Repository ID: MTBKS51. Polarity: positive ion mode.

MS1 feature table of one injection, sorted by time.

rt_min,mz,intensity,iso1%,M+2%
17.08,544.452,1.3e2,-,-
17.08,625.518,1.2e2,-,-
17.08,381.313,1.2e2,-,-
17.08,644.598,1.1e2,-,-
17.08,540.425,1.1e2,-,-
17.08,652.661,7.8e1,52,-
17.08,730.568,6.8e1,-,-
17.08,723.605,6.8e1,-,-
17.08,368.305,5.7e1,-,-
17.08,733.568,5.7e1,-,-
17.08,702.680,5.1e1,-,-
17.08,541.546,4.6e1,-,-
17.09,481.429,1.4e2,-,-
17.09,515.416,1.4e2,-,-
17.09,555.444,1.3e2,-,-
17.09,702.542,1.3e2,-,-
17.09,655.543,1.3e2,-,-
17.09,567.451,1.2e2,-,-
17.09,478.413,1.2e2,-,-
17.09,664.657,1.2e2,-,-
17.09,516.413,1.1e2,-,-
17.09,630.583,1.1e2,-,-
17.09,539.421,8.8e1,-,-
17.09,486.386,8.6e1,-,-
17.09,446.332,8.2e1,-,-
17.09,489.328,8.0e1,-,-
17.09,725.612,7.9e1,-,-
17.09,577.407,7.4e1,-,-
17.09,402.288,6.3e1,-,-
17.10,450.385,1.2e2,-,-
17.10,490.404,1.2e2,-,-
17.10,448.365,1.1e2,-,-
17.10,639.525,1.1e2,-,-
17.10,668.562,1.1e2,-,-
17.10,434.357,8.0e1,-,-
17.10,688.528,7.9e1,-,-
17.10,583.582,7.9e1,-,-
17.10,833.645,6.0e1,-,-
17.11,495.445,1.5e2,-,-
17.11,702.533,1.5e2,-,-
17.11,645.546,1.4e2,-,-
17.11,381.312,1.2e2,-,-
17.11,462.384,1.1e2,-,-
17.11,705.527,7.3e1,-,-
17.11,382.320,6.2e1,-,-
17.11,707.478,5.5e1,-,-
17.11,732.543,4.7e1,-,-
17.11,395.330,1.3e2,-,-
17.11,515.408,1.2e2,-,-
17.11,380.319,9.8e1,-,-
17.11,715.582,8.2e1,-,-
17.11,788.602,7.0e1,73,-
17.11,458.352,6.2e1,-,-
17.11,612.174,5.5e1,-,-
17.11,404.304,4.5e1,-,-
17.12,492.423,1.5e2,-,-
17.12,599.496,1.4e2,-,-
17.12,579.545,1.3e2,-,-
17.12,610.181,1.1e2,-,-
17.12,920.708,8.4e1,-,-
17.12,717.551,6.9e1,-,-
17.12,537.168,6.6e1,-,-
17.12,556.566,5.7e1,-,-
17.12,834.629,5.1e1,-,-
17.12,149.022,4.4e1,-,-
17.12,834.229,3.8e1,-,-
17.13,425.370,1.3e2,-,-
17.13,421.338,1.1e2,-,-
17.13,609.604,1.0e2,-,-
17.13,486.371,8.6e1,-,-
17.13,354.278,6.2e1,-,-
17.13,336.293,5.4e1,-,-
17.13,706.696,5.2e1,-,-
17.13,832.238,5.2e1,-,-
17.13,761.579,4.8e1,-,-
17.14,554.547,1.5e2,-,-
17.14,415.297,1.4e2,-,-
17.14,407.325,1.3e2,-,-
17.14,595.578,1.2e2,-,-
17.14,745.573,8.5e1,-,-
17.14,500.401,8.3e1,-,-
17.14,688.654,6.9e1,-,-
17.14,358.260,4.5e1,-,-
17.15,698.599,1.3e2,-,-
17.15,335.273,1.3e2,-,-
17.15,629.518,1.3e2,-,-
17.15,589.527,1.2e2,-,-
17.15,411.353,1.1e2,-,-
17.15,422.353,8.8e1,-,-
17.15,413.370,6.8e1,-,-
17.15,583.597,5.6e1,-,-
17.15,703.671,4.5e1,-,-
17.16,532.460,1.5e2,-,-
17.16,435.358,1.4e2,-,-
17.16,504.427,1.3e2,-,-
17.16,613.503,1.2e2,-,-
17.16,394.327,1.1e2,-,-
17.16,408.344,9.6e1,-,-
17.16,422.358,7.4e1,-,-
17.16,733.541,5.6e1,-,-
